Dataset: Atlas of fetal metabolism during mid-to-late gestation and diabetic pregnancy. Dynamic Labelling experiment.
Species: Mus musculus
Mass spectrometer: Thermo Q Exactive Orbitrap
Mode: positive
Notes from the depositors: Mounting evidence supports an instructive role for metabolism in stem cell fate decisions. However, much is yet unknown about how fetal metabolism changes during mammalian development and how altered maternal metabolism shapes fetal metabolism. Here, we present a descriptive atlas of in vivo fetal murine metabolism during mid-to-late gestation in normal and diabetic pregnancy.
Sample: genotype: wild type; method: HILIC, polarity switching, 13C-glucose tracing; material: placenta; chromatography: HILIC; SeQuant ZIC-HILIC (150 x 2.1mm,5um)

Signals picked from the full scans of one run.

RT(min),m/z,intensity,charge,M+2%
26.65,593.8045,4.3e3,-,-
26.65,837.7263,4.1e3,-,-
26.65,707.8088,3.6e3,-,-
26.65,510.3969,3.5e3,-,-
26.65,169.9793,3.4e3,-,-
26.65,88.0396,2.5e3,-,-
26.70,112.1084,2.3e4,1,-
26.70,304.2988,4.1e3,-,-
26.70,897.7535,3.4e3,-,-
26.76,795.7351,3.3e3,-,-
26.81,539.8443,4.5e3,-,-
26.81,319.8937,4.4e3,-,-
26.81,126.0549,3.6e3,-,-
26.87,115.0502,3.5e3,-,-
26.87,908.7438,3.2e3,-,-
26.87,128.9924,3.2e3,-,-
26.87,462.8182,2.4e3,-,-
26.93,623.8262,4.4e3,-,-
26.93,215.1635,4.0e3,-,-
26.93,97.0398,3.9e3,-,-
26.93,73.0652,3.0e3,-,-
26.98,128.9705,9.5e3,-,-
26.98,112.0997,5.4e3,-,-
26.98,773.7537,4.8e3,-,-
26.98,153.1382,4.3e3,-,-
26.98,84.9634,3.7e3,-,-
26.98,78.9560,3.2e3,-,-
27.04,128.9484,8.6e4,-,-
27.04,125.0594,3.6e3,-,-
27.04,123.9641,3.5e3,-,-
27.04,784.7418,3.3e3,-,-
27.04,509.8484,2.8e3,-,-
27.10,129.0702,4.5e3,-,-
27.10,188.0264,3.2e3,-,-
27.10,245.1487,2.9e3,-,-
27.10,223.1684,2.9e3,-,-
27.15,143.0808,3.8e3,-,-
27.15,261.1588,3.2e3,-,-
27.21,846.7424,4.4e3,-,-
27.21,138.0547,3.5e3,-,-
27.21,88.0396,2.7e3,-,-
27.21,258.2419,2.4e3,-,-
27.27,707.8093,4.7e3,-,-
27.27,227.1998,4.5e3,-,-
27.27,136.0752,4.3e3,-,-
27.27,272.2571,3.5e3,-,-
27.27,172.1690,2.5e3,-,-
27.33,90.0916,4.2e4,-,-
27.33,187.1071,3.5e3,-,-
27.33,699.7933,3.2e3,-,-
27.33,198.1846,3.1e3,-,-
27.33,380.8928,3.1e3,-,-
27.38,150.1118,3.0e3,-,-
27.44,130.1586,7.7e4,-,-
27.44,310.3092,3.9e3,-,-
27.44,151.0862,3.4e3,-,-
27.49,95.0857,7.9e4,-,-
27.49,185.1531,3.5e3,-,-
27.49,663.4503,3.4e3,-,-
27.49,615.8109,3.3e3,-,-
27.49,244.1323,3.1e3,-,-
27.49,288.1432,2.2e3,-,-
27.55,112.1199,7.0e3,-,-
27.55,791.7890,3.6e3,-,-
27.55,214.0278,3.1e3,-,-
27.66,835.7541,5.9e3,-,-
27.66,445.1172,3.0e3,-,-
27.66,179.1061,2.7e3,-,-
